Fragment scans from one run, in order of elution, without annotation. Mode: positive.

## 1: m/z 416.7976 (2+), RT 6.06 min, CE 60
<peaks>
719.5060	5
606.4206	8
588.4101	5
571.3840	6
416.7980	27
408.7866	4
408.2850	26
407.7928	7
360.2559	15
351.7429	26
303.7140	5
295.2009	6
228.1596	5
227.1752	5
114.0915	100
96.0808	18
79.0543	16
69.0699	18
</peaks>

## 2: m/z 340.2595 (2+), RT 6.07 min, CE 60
<peaks>
548.4183	13
435.3336	13
434.3496	2
322.2484	2
228.1603	2
132.1020	2
125.0962	3
114.0915	100
113.1075	2
97.0648	2
96.0809	20
91.4625	2
79.0543	10
69.0700	14
55.0544	3
</peaks>

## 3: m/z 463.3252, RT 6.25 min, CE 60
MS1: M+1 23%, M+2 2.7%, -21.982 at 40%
<peaks>
463.3261	100
115.8305	2
51.4808	3
51.4780	3
</peaks>

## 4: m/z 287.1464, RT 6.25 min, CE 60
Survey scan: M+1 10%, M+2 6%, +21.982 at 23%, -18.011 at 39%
<peaks>
287.1469	100
273.0334	11
240.2730	5
236.1499	5
226.8445	6
169.0664	6
137.9109	5
126.1293	5
123.0805	8
107.0856	5
105.0033	6
95.0856	6
93.0698	9
84.9599	7
81.0700	9
79.0544	7
69.0699	5
56.9650	9
</peaks>

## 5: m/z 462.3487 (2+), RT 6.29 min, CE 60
<peaks>
679.5150	3
678.5290	3
566.4293	5
565.4439	5
453.3440	3
452.3603	3
341.2436	4
322.2495	3
228.1597	9
227.1754	4
209.1650	9
132.1020	3
114.0915	100
113.1074	6
97.0648	3
96.0808	21
79.0543	10
69.0699	14
</peaks>

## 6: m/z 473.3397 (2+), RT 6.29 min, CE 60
<peaks>
719.5052	10
701.4963	5
606.4207	8
473.3404	48
464.8276	20
464.3356	9
416.7981	21
408.2852	21
407.7928	5
360.2565	7
351.7431	10
228.1599	6
227.1754	7
209.1651	6
114.0915	100
96.0809	21
79.0543	16
69.0699	15
</peaks>

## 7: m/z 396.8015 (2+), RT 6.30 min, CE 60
<peaks>
661.5002	4
548.4178	9
547.4329	3
435.3336	7
434.3496	4
228.1598	5
227.1754	3
209.1655	3
132.1019	2
114.0915	100
113.1074	4
97.0649	2
96.0808	22
79.0543	11
69.0699	15
</peaks>

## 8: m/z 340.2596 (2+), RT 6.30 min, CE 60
<peaks>
566.4276	3
453.3434	2
436.3170	2
435.3330	2
322.2490	3
228.1594	3
209.1648	6
114.0913	100
113.1073	7
97.0648	2
96.0808	19
79.0542	10
69.0699	12
</peaks>

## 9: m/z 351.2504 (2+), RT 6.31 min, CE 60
<peaks>
679.5131	3
588.4105	18
587.4254	3
475.3263	4
474.3417	3
351.2485	12
342.7406	4
342.2453	13
285.7032	7
209.1651	5
114.0915	100
113.1074	4
97.0649	2
96.0808	16
79.0543	10
69.0699	13
</peaks>

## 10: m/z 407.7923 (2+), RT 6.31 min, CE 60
<peaks>
792.6049	5
599.4100	3
527.3988	2
452.4224	2
407.7928	100
402.2046	3
397.2178	3
384.7073	7
286.4133	2
227.1754	3
209.1650	3
177.8307	2
114.0914	43
96.0809	14
91.4602	7
79.0543	8
69.0698	9
68.0490	2
</peaks>

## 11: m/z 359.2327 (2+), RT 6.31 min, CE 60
<peaks>
359.2336	100
350.2282	4
293.6860	3
283.1332	2
275.6755	2
265.1229	3
237.1437	4
228.1384	4
189.6068	2
188.0597	4
180.6015	2
170.0491	2
114.0915	5
96.0808	19
79.0543	4
69.0699	11
56.9650	5
55.0545	2
</peaks>

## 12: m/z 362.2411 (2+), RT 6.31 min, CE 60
<peaks>
702.4974	15
701.4944	100
683.4870	3
362.2417	42
77.9443	4
</peaks>

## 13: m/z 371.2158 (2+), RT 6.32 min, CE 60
<peaks>
371.2172	54
362.7136	15
362.2120	100
305.6697	48
289.0887	7
288.1047	9
271.0780	7
249.1272	20
209.1652	11
114.0915	100
113.1074	13
112.0757	7
96.0808	69
95.0492	6
84.0808	6
79.0543	22
69.0699	49
67.0543	9
</peaks>

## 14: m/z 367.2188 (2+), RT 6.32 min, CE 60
<peaks>
376.1683	9
367.2197	100
358.7157	17
358.2143	95
301.6723	50
281.0941	9
280.1114	14
245.1300	32
244.6382	6
213.0322	13
209.1655	8
186.0210	8
185.0374	8
114.0915	75
113.1073	11
96.0808	68
79.0543	21
69.0699	47
</peaks>

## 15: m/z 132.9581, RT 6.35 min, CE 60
<peaks>
123.0139	21
122.9739	3
119.0190	25
118.9677	3
115.0542	4
109.0346	3
105.0701	5
105.0034	100
104.9635	6
101.0084	2
91.0543	2
91.0240	4
90.9477	10
86.9928	52
72.9372	10
68.9822	15
59.9303	5
56.9424	14
</peaks>

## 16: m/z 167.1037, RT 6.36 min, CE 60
<peaks>
138.9537	3
134.9966	2
121.0162	4
120.9809	5
111.0235	4
107.0857	5
107.0010	6
106.9638	7
104.9483	4
102.9704	17
97.0077	6
91.0544	3
88.9904	4
84.9598	100
79.0543	3
58.9428	7
57.9350	3
56.9650	21
</peaks>

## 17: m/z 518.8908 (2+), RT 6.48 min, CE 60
<peaks>
679.5165	4
678.5280	6
566.4301	4
565.4438	5
453.3441	3
341.2435	6
322.2497	3
245.1862	3
228.1596	12
227.1754	6
226.1917	3
209.1651	10
132.1019	3
114.0915	100
113.1074	8
97.0649	3
96.0808	22
79.0543	10
</peaks>

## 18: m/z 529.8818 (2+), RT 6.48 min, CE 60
<peaks>
832.5893	9
719.5057	8
701.4944	5
606.4204	6
529.8824	60
521.3692	15
520.8774	11
473.3403	23
464.8275	15
464.3340	6
416.7982	6
408.2853	8
228.1596	7
227.1755	8
209.1651	5
114.0915	100
96.0808	22
79.0543	15
</peaks>

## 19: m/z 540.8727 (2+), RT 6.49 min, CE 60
<peaks>
1059.7563	1
1058.7567	7
1019.8491	1
701.4919	1
540.8734	100
209.1649	1
135.2170	1
114.0915	3
91.4624	1
</peaks>

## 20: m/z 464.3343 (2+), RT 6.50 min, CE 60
<peaks>
905.6717	1
832.5871	3
606.4220	1
571.3866	1
464.3351	100
351.7430	1
228.1598	2
227.1761	2
209.1653	2
116.0828	2
114.0915	33
113.1074	2
105.0447	1
97.0647	1
96.0808	14
81.0573	1
79.0543	5
69.0699	8
</peaks>

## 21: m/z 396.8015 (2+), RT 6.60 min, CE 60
<peaks>
322.2486	2
228.1592	3
226.1910	3
209.1647	7
114.0912	100
113.1073	7
97.0647	2
96.0807	21
79.0541	10
69.0698	13
</peaks>

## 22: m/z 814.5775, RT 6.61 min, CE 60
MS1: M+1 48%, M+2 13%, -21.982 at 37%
<peaks>
814.5791	100
796.5690	1
</peaks>

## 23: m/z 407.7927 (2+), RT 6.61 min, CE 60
<peaks>
701.4938	10
588.4109	7
587.4262	4
474.3408	3
407.7913	21
399.2863	5
398.7875	20
351.2520	4
350.7587	3
342.7426	3
342.2455	14
209.1651	5
114.0915	100
113.1074	4
97.0648	3
96.0808	16
79.0543	11
69.0699	14
</peaks>

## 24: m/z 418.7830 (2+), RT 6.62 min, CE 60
<peaks>
815.5812	6
814.5785	31
796.5652	2
418.7838	100
153.1277	1
142.0487	1
114.0915	4
104.6950	1
96.0807	1
90.5101	1
90.5036	1
79.0543	1
69.0699	1
</peaks>

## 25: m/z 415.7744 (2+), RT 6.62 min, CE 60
<peaks>
415.7755	100
406.7688	2
360.1959	2
293.6863	3
283.1331	2
265.1223	3
237.1436	4
236.6517	2
228.1387	3
209.1653	2
189.6070	2
188.0596	4
170.0490	3
114.0914	10
113.1075	2
96.0808	19
79.0543	5
69.0699	10
</peaks>

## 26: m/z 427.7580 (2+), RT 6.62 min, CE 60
<peaks>
427.7588	42
419.2550	14
418.7537	77
362.7127	6
362.2115	35
305.6694	13
289.0880	6
288.1047	7
271.0782	7
249.1271	9
209.1650	9
114.0914	100
113.1073	11
96.0808	58
95.0492	5
79.0543	18
69.0699	37
67.0542	5
</peaks>

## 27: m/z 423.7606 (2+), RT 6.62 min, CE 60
<peaks>
423.7618	100
415.2576	17
414.7564	88
376.1692	9
358.2143	39
301.6725	19
299.1057	8
281.0943	8
280.1117	13
245.1302	20
213.0324	10
209.1650	11
185.0374	9
114.0915	97
113.1074	12
96.0808	63
79.0543	23
69.0699	43
</peaks>

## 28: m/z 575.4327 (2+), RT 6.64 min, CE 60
<peaks>
904.6956	3
791.6131	6
679.5184	3
678.5287	7
566.4293	3
565.4442	5
341.2433	7
340.2596	3
322.2487	4
245.1866	4
228.1596	16
227.1755	6
226.1916	3
209.1652	12
132.1020	3
114.0915	100
113.1075	10
96.0809	26
</peaks>

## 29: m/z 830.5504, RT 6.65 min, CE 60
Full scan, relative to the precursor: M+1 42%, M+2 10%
<peaks>
830.5530	100
481.2017	2
301.9637	2
246.9540	1
74.0703	1
</peaks>

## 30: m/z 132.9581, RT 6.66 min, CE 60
<peaks>
123.0139	21
122.9739	3
119.0190	24
118.9675	3
105.0700	3
105.0034	100
104.9635	5
101.0083	3
91.0241	5
90.9477	8
86.9928	52
72.9372	10
68.9822	17
59.9304	4
56.9424	14
</peaks>

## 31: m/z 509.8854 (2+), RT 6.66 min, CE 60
<peaks>
774.5856	3
773.6033	4
661.5042	5
660.5181	8
548.4182	7
547.4337	7
435.3320	5
434.3486	4
341.2433	5
245.1862	3
228.1596	12
227.1755	5
209.1649	7
114.0915	100
113.1073	6
97.0647	3
96.0808	26
79.0543	10
</peaks>

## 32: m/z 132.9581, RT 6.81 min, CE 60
<peaks>
123.0140	22
122.9740	3
119.0191	28
118.9675	3
109.0348	2
108.9583	2
105.0701	3
105.0034	100
104.9635	5
101.0083	2
91.0242	5
90.9478	10
86.9928	48
77.0085	2
72.9372	9
68.9822	16
59.9304	4
56.9424	13
</peaks>

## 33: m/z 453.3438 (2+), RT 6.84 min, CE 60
<peaks>
566.4288	3
565.4439	3
548.4178	2
453.3438	2
444.3383	2
435.3333	3
341.2436	3
322.2490	4
228.1595	6
227.1753	3
226.1915	4
209.1650	11
114.0914	100
113.1074	8
97.0648	2
96.0808	23
79.0542	9
69.0699	13
</peaks>

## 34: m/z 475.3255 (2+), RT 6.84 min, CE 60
<peaks>
928.6648	3
927.6622	15
909.6545	2
475.3260	100
118.8304	1
114.0915	2
</peaks>

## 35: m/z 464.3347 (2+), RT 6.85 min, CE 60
<peaks>
814.5807	5
701.4954	7
700.5103	6
588.4117	5
587.4268	6
464.3336	27
455.8296	6
455.3296	22
407.7935	6
407.3004	5
398.7878	15
342.2458	7
209.1650	6
114.0915	100
113.1075	5
96.0808	18
79.0543	12
69.0699	14
</peaks>

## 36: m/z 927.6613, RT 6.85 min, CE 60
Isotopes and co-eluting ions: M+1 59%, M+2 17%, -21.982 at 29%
<peaks>
927.6638	100
909.6543	1
103.0759	3
103.0680	3
</peaks>

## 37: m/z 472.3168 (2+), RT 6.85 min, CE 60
<peaks>
472.3178	100
378.2062	2
377.2221	2
360.1956	2
293.6859	3
283.1333	3
265.1225	3
237.1438	4
236.6517	2
228.1387	2
209.1652	2
188.0598	4
170.0492	2
114.0914	12
113.1074	3
96.0808	17
79.0543	4
69.0699	8
</peaks>

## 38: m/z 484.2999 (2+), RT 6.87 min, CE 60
<peaks>
484.3015	56
475.7977	16
475.2958	75
419.2556	8
418.7538	32
362.2109	14
305.6698	7
289.0879	6
288.1051	7
271.0780	8
249.1268	7
209.1649	10
114.0915	100
113.1075	10
96.0809	55
95.0494	5
79.0543	17
69.0699	25
</peaks>

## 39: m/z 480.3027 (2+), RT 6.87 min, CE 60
<peaks>
480.3042	100
471.7996	15
471.2987	71
414.7564	34
376.1689	10
358.2142	11
301.6725	12
299.1046	8
281.0953	8
280.1119	11
245.1299	12
209.1651	10
185.0379	7
114.0915	86
113.1075	14
96.0809	49
79.0543	18
69.0699	23
</peaks>

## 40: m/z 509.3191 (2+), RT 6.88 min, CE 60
<peaks>
928.6572	2
927.6605	16
475.8276	21
475.3260	100
</peaks>

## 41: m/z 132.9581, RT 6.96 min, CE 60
<peaks>
123.0139	23
122.9742	3
119.0191	27
118.9676	3
109.0345	2
105.0701	3
105.0034	100
104.9636	5
91.0241	5
90.9478	7
86.9928	48
72.9372	9
68.9822	14
59.9305	4
56.9424	11
</peaks>

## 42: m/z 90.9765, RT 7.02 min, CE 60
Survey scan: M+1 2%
<peaks>
65.0386	99
61.0285	100
59.0491	25
53.9297	25
</peaks>

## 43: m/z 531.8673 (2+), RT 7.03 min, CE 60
<peaks>
1041.7484	2
1040.7458	12
1022.7354	2
531.8682	100
132.9649	1
</peaks>

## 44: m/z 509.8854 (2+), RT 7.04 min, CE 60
<peaks>
678.5270	4
566.4294	2
565.4439	4
548.4171	3
500.8810	3
435.3329	3
341.2434	5
339.2758	2
322.2490	5
228.1595	8
227.1754	4
226.1915	5
209.1650	14
114.0915	100
113.1074	10
97.0648	3
96.0808	26
79.0542	10
</peaks>

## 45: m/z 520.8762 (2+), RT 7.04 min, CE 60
<peaks>
814.5815	5
813.5936	6
701.4958	5
700.5093	8
520.8757	28
512.3722	7
511.8715	27
464.3359	7
463.8429	5
455.8296	4
455.3295	16
398.7875	8
228.1596	6
209.1649	8
114.0914	100
113.1073	5
96.0808	21
79.0542	11
</peaks>

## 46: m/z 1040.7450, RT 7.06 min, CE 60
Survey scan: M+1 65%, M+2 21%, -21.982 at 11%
<peaks>
1040.7468	100
1022.7399	1
260.1813	2
115.6413	3
115.6319	3
</peaks>

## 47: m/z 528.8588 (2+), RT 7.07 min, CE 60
<peaks>
528.8596	100
378.2077	3
377.2233	2
360.1978	2
284.6812	1
283.1349	3
265.1234	3
237.1444	2
228.1394	2
209.1653	2
188.0601	3
170.0488	2
168.0337	1
114.0915	14
113.1076	2
96.0808	13
91.4631	2
79.0543	4
</peaks>

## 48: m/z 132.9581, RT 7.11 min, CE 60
<peaks>
123.0139	21
122.9738	3
119.0191	27
118.9675	3
109.0346	3
105.0699	3
105.0034	100
104.9634	5
101.0085	3
91.0241	4
90.9477	9
86.9928	52
72.9372	10
68.9822	16
59.9303	4
56.9424	14
</peaks>

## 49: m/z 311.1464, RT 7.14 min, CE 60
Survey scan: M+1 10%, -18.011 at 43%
<peaks>
311.1481	100
252.8974	38
177.0889	48
164.0810	42
137.0980	37
137.0582	39
123.0807	64
123.0428	40
121.0622	65
111.0807	49
97.0650	44
95.0858	43
93.0705	40
91.0542	56
84.9597	58
81.0699	64
67.0543	47
56.9650	47
</peaks>

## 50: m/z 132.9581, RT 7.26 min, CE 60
<peaks>
123.0139	21
122.9738	2
119.0190	27
118.9676	3
109.0346	3
105.0700	3
105.0034	100
104.9635	4
101.0083	2
91.0240	4
90.9478	6
86.9928	51
77.0085	2
72.9372	8
68.9822	17
59.9304	5
56.9424	12
</peaks>

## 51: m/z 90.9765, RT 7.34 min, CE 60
<peaks>
73.1036	36
65.0386	71
63.0911	30
62.9821	34
61.0285	100
59.0494	64
</peaks>

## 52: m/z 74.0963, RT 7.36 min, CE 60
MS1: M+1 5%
<peaks>
74.0965	100
56.0497	2
</peaks>

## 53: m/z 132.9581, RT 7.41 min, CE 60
<peaks>
123.0139	23
122.9739	2
119.0191	26
118.9676	3
109.0345	2
105.0699	5
105.0034	100
104.9636	4
101.0084	2
91.0242	5
90.9478	8
86.9928	52
72.9372	9
68.9822	16
59.9304	5
56.9424	11
</peaks>

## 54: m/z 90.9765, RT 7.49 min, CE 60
<peaks>
81.0372	25
65.0386	67
62.9817	27
61.0285	100
59.0492	91
</peaks>

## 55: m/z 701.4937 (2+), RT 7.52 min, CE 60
<peaks>
1380.9974	2
1380.0001	8
815.5814	1
814.5803	6
796.5715	1
701.4941	100
589.4103	1
588.4103	6
175.4345	1
175.3710	2
</peaks>

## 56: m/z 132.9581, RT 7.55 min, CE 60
<peaks>
123.0139	23
122.9741	3
119.0191	26
118.9677	3
105.0699	3
105.0034	100
104.9635	6
101.0084	3
91.0241	5
90.9478	8
86.9928	53
72.9372	8
68.9822	17
59.9303	4
56.9424	12
</peaks>

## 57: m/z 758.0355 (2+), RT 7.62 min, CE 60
<peaks>
1494.0917	2
1493.0808	7
928.6585	1
927.6634	6
909.6464	1
815.5829	1
814.5785	4
796.5664	1
758.0364	100
701.4933	4
588.4095	5
189.5685	1
189.5062	2
</peaks>

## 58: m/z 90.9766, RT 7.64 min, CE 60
<peaks>
89.0563	27
89.0179	28
65.0387	79
62.9928	32
62.9818	52
61.0285	100
59.0492	46
</peaks>

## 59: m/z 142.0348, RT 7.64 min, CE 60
<peaks>
131.9746	30
128.0193	57
123.0142	17
119.0194	9
118.9674	8
118.0350	28
114.9643	14
113.9639	47
105.0034	100
100.0244	64
90.9477	28
86.9928	68
82.0138	9
72.9372	55
68.9823	25
64.9273	41
56.9424	78
55.9345	12
</peaks>

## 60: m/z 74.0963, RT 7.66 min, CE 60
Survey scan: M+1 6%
<peaks>
74.0965	100
56.0497	2
</peaks>

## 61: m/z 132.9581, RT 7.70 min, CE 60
<peaks>
123.0139	21
122.9741	3
119.0191	28
118.9675	4
109.0347	2
105.0700	3
105.0034	100
104.9634	5
101.0086	2
91.0241	5
90.9478	8
86.9928	55
72.9372	9
68.9822	17
59.9304	5
56.9424	13
</peaks>

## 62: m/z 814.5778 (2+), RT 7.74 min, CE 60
<peaks>
1608.1536	3
1607.1787	15
1606.1840	7
1041.7561	10
1040.7421	10
1023.7342	3
928.6630	2
927.6559	6
814.5788	100
796.5630	2
723.4835	1
705.1732	2
701.5001	4
589.4139	3
588.4130	11
492.4558	2
238.2648	1
203.7666	2
</peaks>

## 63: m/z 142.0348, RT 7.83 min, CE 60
<peaks>
131.9744	21
128.0192	46
123.0136	22
119.0193	11
118.0350	26
114.9644	9
113.9639	47
105.0034	100
100.0244	57
90.9477	28
86.9928	57
82.0139	10
72.9372	56
68.9821	22
64.9273	28
59.9303	8
56.9424	77
55.9346	10
</peaks>

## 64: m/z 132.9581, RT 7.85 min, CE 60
<peaks>
123.0139	19
122.9740	3
119.0191	26
118.9676	3
109.0347	2
105.0034	100
104.9636	4
101.0085	3
91.0242	5
90.9477	7
86.9928	56
72.9372	8
68.9822	18
59.9304	5
56.9424	11
</peaks>

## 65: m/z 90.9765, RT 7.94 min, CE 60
<peaks>
65.0385	72
62.9818	42
61.0285	100
59.0490	41
</peaks>

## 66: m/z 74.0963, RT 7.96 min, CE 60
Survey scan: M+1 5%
<peaks>
74.0965	100
56.0497	2
</peaks>

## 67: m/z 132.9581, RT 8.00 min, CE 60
<peaks>
123.0139	19
122.9739	3
119.0190	30
118.9674	4
109.0348	3
105.0698	2
105.0034	100
104.9635	5
101.0084	3
91.0240	5
90.9478	7
86.9928	56
77.0084	2
72.9372	8
68.9822	18
59.9303	4
56.9424	11
55.9345	2
</peaks>

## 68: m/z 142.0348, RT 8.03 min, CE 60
<peaks>
131.9744	40
128.0194	51
123.0142	21
119.0192	10
118.9671	7
118.0349	22
114.9642	12
113.9638	69
105.0034	100
100.0244	63
90.9477	32
86.9928	57
82.0138	8
72.9372	63
68.9822	23
64.9272	27
56.9424	97
55.9346	13
</peaks>

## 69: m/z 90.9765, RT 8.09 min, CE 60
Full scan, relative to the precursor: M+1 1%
<peaks>
65.0387	61
62.9818	32
61.0284	100
59.0493	24
</peaks>

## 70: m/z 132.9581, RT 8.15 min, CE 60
<peaks>
123.0140	21
122.9742	3
119.0191	28
118.9677	3
118.9428	2
109.0346	2
105.0034	100
104.9635	6
101.0085	3
91.0241	4
90.9478	8
86.9928	62
72.9372	9
68.9822	19
59.9304	5
56.9424	13
</peaks>

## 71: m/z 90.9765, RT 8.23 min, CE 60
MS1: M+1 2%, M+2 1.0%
<peaks>
65.0386	92
62.9819	54
61.0285	100
59.0491	55
</peaks>

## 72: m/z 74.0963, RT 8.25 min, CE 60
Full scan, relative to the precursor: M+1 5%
<peaks>
74.0965	100
56.0497	2
</peaks>

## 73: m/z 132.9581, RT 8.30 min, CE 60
<peaks>
123.0139	19
122.9740	3
119.0191	27
118.9673	3
109.0347	2
105.0701	2
105.0034	100
104.9635	6
101.0085	3
91.0242	5
90.9478	8
86.9928	59
77.0084	2
72.9372	9
68.9822	21
59.9304	4
56.9424	13
</peaks>

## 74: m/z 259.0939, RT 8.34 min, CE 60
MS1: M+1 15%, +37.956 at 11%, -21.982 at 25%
<peaks>
216.9368	57
165.0703	94
111.0802	45
97.0654	36
94.9796	40
91.0545	61
84.9599	64
83.0856	60
69.0698	100
67.0539	37
56.9650	60
55.0545	51
53.8932	29
</peaks>

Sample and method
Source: Cormus domestica
Acquired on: Thermo Q Exactive Orbitrap
Study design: Fruits of Cormus domestica were analysed by metabolomics at three ripening stages after harvest to describe chemical composition and nutraceutical properties. Fruits from three trees were stored about 2 weeks per stage and sampled at T1, T2 and T3.
Sample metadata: method: positive mode, data-dependent top5 MS2; material: fruit; time: T1 (harvest ripening stage 1); extract: ethanol:water 4:1; chromatography: Reversed phase; ACQUITY UPLC BEH C18 (100 x 2.1mm,1.7um)
Data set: Metabolomics analysis of Cormus domestica (L.) fruits and the valorisation of an ethnobotanical heritage of culinary and medicinal uses in Italy
